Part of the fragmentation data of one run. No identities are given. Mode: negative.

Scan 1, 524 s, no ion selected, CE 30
529.946 27
408.012 20
248.940 20
217.008 33
202.999 20
188.980 13
180.979 13
174.989 29
173.021 40
172.821 13
163.908 13
160.971 13
158.994 20
158.915 13
156.987 40
141.021 33
135.913 13
129.970 13
127.074 13
127.002 20
112.986 47
111.082 20
102.957 33
99.037 13
92.925 20
71.023 13
60.020 13
59.016 100

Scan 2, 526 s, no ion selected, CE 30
726.725 33
529.956 93
301.064 33
243.217 22
224.813 22
217.001 22
215.691 22
212.181 22
202.988 67
190.040 22
188.969 33
178.946 22
174.952 22
173.739 22
173.017 33
160.984 22
158.997 33
156.978 56
156.102 22
144.980 22
129.327 22
127.009 22
125.059 22
114.008 33
112.989 56
102.953 56
96.965 33
59.012 100

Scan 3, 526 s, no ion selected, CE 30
558.918 27
229.884 13
225.157 19
218.016 13
217.000 65
202.989 32
190.059 32
188.036 13
179.047 13
174.986 19
174.944 13
173.021 13
160.973 19
158.996 26
158.919 13
156.986 56
143.404 13
142.971 13
141.014 24
130.995 13
124.847 13
112.981 45
109.035 13
102.953 13
84.046 19
74.527 13
70.036 13
59.015 100

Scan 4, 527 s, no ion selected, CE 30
838.727 17
727.415 22
551.918 17
529.943 39
228.174 17
216.998 39
190.054 22
180.923 11
177.005 11
174.997 17
173.305 11
173.015 22
170.849 17
160.088 11
158.925 17
157.396 11
156.987 32
148.046 11
144.881 11
141.015 11
131.004 17
127.074 11
127.006 17
112.985 28
102.954 28
60.246 11
59.014 100
57.715 11

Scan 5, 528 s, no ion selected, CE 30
728.344 23
727.409 38
558.896 38
529.961 56
216.999 85
190.055 31
170.831 15
169.106 15
168.749 15
164.924 15
160.971 15
159.006 15
158.917 31
156.980 46
143.541 15
142.960 15
138.098 15
130.086 15
127.000 31
116.980 15
114.023 15
112.980 15
111.047 15
104.956 15
102.960 46
96.963 15
78.951 23
59.014 100

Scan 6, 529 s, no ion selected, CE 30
727.404 19
529.978 50
505.990 31
256.957 19
216.998 31
206.125 12
202.985 19
194.087 12
190.059 31
189.037 12
188.971 19
174.980 61
173.013 56
158.932 19
156.972 19
141.011 31
130.980 12
119.034 19
114.013 12
112.985 34
102.948 31
99.025 12
96.960 25
89.027 12
87.007 12
75.700 12
60.020 12
59.016 100

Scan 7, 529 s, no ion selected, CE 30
559.915 7
558.905 11
543.939 15
529.952 15
527.981 7
525.955 9
506.995 12
505.998 43
445.987 7
431.020 7
429.996 19
427.030 9
426.024 14
408.015 65
346.041 9
328.038 19
272.958 27
238.891 7
216.993 7
176.937 19
173.008 7
172.836 7
158.924 100
156.985 13
134.047 10
112.981 7
78.953 7
59.013 35

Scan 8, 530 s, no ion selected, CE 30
558.897 4
543.939 11
529.939 2
527.963 7
525.913 7
507.991 4
506.998 12
505.992 100
487.981 4
445.973 4
429.997 15
427.015 4
426.023 30
409.018 10
408.012 61
328.050 8
272.959 18
238.891 9
214.017 2
176.937 20
174.980 5
160.931 3
158.923 96
134.043 5
78.958 7
59.013 3

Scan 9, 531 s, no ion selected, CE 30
543.938 5
527.973 4
525.929 4
507.991 5
506.993 12
505.990 100
487.978 3
429.997 6
427.030 3
426.020 17
409.019 8
408.012 56
328.047 6
272.955 13
238.892 6
176.935 17
174.981 2
158.923 84
134.049 7
78.959 5

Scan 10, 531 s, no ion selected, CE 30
543.941 3
527.967 3
525.935 3
507.991 5
506.993 14
505.990 100
487.979 4
429.990 6
427.025 3
426.021 17
410.018 2
409.016 7
408.013 53
328.048 6
272.957 14
238.891 6
176.937 19
174.981 2
158.924 80
134.049 4
78.959 4

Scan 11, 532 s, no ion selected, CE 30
525.932 2
507.999 4
506.992 15
505.988 100
487.980 4
429.988 4
427.033 2
426.022 17
409.015 7
408.012 57
328.045 5
272.956 10
238.895 5
176.934 16
158.924 81
134.049 4
78.959 4

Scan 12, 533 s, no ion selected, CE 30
527.964 3
525.939 2
507.991 5
506.997 15
505.989 100
487.986 3
430.003 4
426.026 16
409.014 7
408.014 54
328.044 6
272.957 11
238.891 5
176.935 17
158.924 75
134.050 4
78.957 4

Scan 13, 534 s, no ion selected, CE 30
527.967 2
507.997 4
506.989 15
505.989 100
487.974 4
429.991 5
427.018 2
426.020 16
409.017 8
408.013 55
328.042 6
272.956 12
238.892 5
176.935 18
158.924 79
134.047 4
78.959 5

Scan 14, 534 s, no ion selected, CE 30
543.944 2
527.972 2
525.930 2
508.005 5
506.992 14
505.991 100
487.982 3
429.996 4
427.020 2
426.021 18
409.020 6
408.011 51
328.045 5
272.958 12
238.891 5
176.936 16
158.924 72
134.046 4
78.958 4

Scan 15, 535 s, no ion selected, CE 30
543.937 3
525.920 3
507.995 4
506.996 16
505.989 100
487.980 3
429.994 5
427.027 2
426.022 15
409.014 7
408.012 51
328.047 7
272.958 12
238.893 5
176.936 15
158.924 81
134.045 5
78.960 4

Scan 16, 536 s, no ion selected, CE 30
558.907 2
543.940 3
527.973 3
525.931 4
507.997 5
506.996 13
505.991 100
487.973 5
429.995 5
427.025 2
426.025 15
409.014 7
408.013 51
328.044 7
272.957 12
238.892 6
176.937 16
158.923 79
134.046 3
78.958 5

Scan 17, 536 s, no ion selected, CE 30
543.937 4
527.969 2
525.924 4
508.008 4
506.996 14
505.989 100
487.985 5
445.978 3
429.998 7
427.033 3
426.020 19
409.015 7
408.011 55
328.042 6
272.958 12
238.891 5
176.934 17
174.978 2
158.924 84
134.045 4
78.959 5

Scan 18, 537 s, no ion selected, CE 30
558.905 5
543.940 5
527.975 3
525.934 4
508.004 5
506.989 15
505.989 100
487.982 4
429.998 8
427.025 2
426.023 17
409.016 8
408.014 62
328.043 8
272.957 14
238.891 6
176.935 18
174.978 3
158.923 92
134.047 5
78.959 5

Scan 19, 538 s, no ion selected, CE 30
558.903 5
543.950 5
527.973 4
525.935 4
507.995 4
506.996 14
505.989 100
487.979 4
429.988 8
427.026 2
426.023 17
409.015 8
408.011 62
328.045 6
272.955 13
238.891 7
176.936 13
174.984 2
158.924 74
134.045 6
78.957 4

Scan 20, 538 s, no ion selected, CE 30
558.912 8
543.928 8
527.981 4
525.945 6
507.985 5
506.985 14
505.992 100
487.979 4
445.965 3
430.001 13
427.027 4
426.024 25
410.025 3
409.012 9
408.013 67
328.048 8
272.959 10
238.894 6
214.015 2
176.935 15
174.976 3
158.924 99
134.051 6
78.960 8
59.015 3

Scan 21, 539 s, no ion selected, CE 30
558.892 8
543.934 7
529.953 4
527.971 5
525.933 7
509.978 3
507.997 5
506.995 16
505.990 97
487.977 4
445.966 4
431.002 2
429.996 13
426.025 25
409.014 8
408.013 64
328.043 10
272.964 15
238.893 8
176.935 21
174.981 4
158.923 100
134.047 7
78.957 5
59.014 6

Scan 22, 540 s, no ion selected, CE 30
565.946 3
558.892 12
544.918 3
543.938 11
529.945 4
527.972 7
525.921 7
507.984 6
506.990 16
505.987 91
487.981 5
445.972 4
430.003 13
426.023 31
410.007 2
409.018 11
408.014 80
346.057 3
328.053 6
272.954 11
238.890 9
176.932 15
174.976 3
160.932 2
158.924 100
134.046 6
78.958 8
59.013 7

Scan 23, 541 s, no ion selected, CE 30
559.904 4
558.906 14
543.939 11
529.942 3
527.968 8
525.919 7
507.994 3
506.990 15
505.992 88
487.968 4
445.959 3
429.990 12
427.026 4
426.019 24
409.015 7
408.015 61
346.044 5
328.041 8
292.804 3
272.954 14
238.892 5
176.936 21
174.987 2
162.837 3
158.924 100
134.049 4
78.960 6
59.016 3

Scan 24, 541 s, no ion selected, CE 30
559.906 4
558.905 18
549.947 2
543.935 9
529.954 4
527.981 5
525.920 7
509.951 3
507.988 4
506.996 14
505.991 83
487.993 3
445.962 5
430.001 14
426.025 25
409.016 6
408.009 59
346.048 6
328.050 9
294.933 3
272.961 12
238.897 6
176.935 21
174.988 4
158.924 100
134.052 6
78.958 7
59.014 7

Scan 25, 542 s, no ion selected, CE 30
744.081 4
565.937 3
558.900 17
543.935 8
529.945 3
527.971 6
525.931 5
507.965 3
506.995 10
505.988 76
445.977 4
429.995 17
428.026 3
427.041 4
426.023 32
409.013 7
408.011 63
346.042 4
328.041 10
292.811 3
272.961 13
238.897 7
176.936 18
174.980 3
158.924 100
134.041 5
78.961 5
59.013 4

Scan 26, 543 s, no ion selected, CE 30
744.085 7
565.920 3
559.891 4
558.910 26
543.944 10
529.955 3
527.962 11
525.922 9
507.990 6
506.997 13
505.987 87
447.991 3
445.957 7
431.014 3
429.995 17
426.024 24
409.025 7
408.011 71
346.059 10
328.049 10
272.960 14
238.901 7
176.936 18
174.982 7
158.924 100
134.044 9
78.956 6
59.014 8

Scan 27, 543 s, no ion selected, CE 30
745.112 6
744.086 18
565.931 4
559.887 6
558.909 24
543.929 9
529.948 5
527.965 7
525.946 5
507.983 4
506.987 9
505.993 73
429.987 23
426.024 27
409.011 9
408.018 65
346.046 8
328.038 7
310.039 3
272.956 13
238.886 6
176.936 21
174.982 4
162.838 4
158.923 100
134.041 8
78.956 5
59.014 16

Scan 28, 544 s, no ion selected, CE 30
744.071 24
558.911 26
544.937 5
543.947 14
529.948 5
527.976 6
525.926 14
506.978 5
505.986 70
445.981 5
429.993 18
427.036 5
426.019 24
409.012 8
408.009 76
346.059 7
328.045 6
272.960 14
238.882 11
176.935 15
174.986 5
173.013 6
158.924 100
156.986 5
134.048 10
102.959 5
78.958 4
59.013 16

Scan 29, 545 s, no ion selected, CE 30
744.085 22
620.013 6
558.911 24
549.957 7
543.949 14
540.862 5
529.940 6
527.983 12
525.950 6
506.975 13
505.987 90
445.975 5
429.987 18
427.016 5
426.019 30
408.014 61
346.065 10
328.049 12
272.956 19
238.896 5
176.935 18
158.922 100
156.982 5
134.047 16
112.989 4
96.970 4
78.958 6
59.014 17

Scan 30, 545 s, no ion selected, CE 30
745.075 8
744.090 17
620.026 5
558.904 28
543.936 12
527.990 8
525.911 9
506.977 11
505.990 63
487.979 7
445.956 7
429.991 20
426.018 16
409.009 7
408.009 60
346.070 5
328.042 7
272.959 19
238.888 12
176.932 21
174.990 6
173.005 4
160.065 4
158.921 100
134.051 5
120.026 4
96.968 5
59.011 13

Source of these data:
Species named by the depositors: Drosophila melanogaster
Acquired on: Waters Xevo QTofMS
Project: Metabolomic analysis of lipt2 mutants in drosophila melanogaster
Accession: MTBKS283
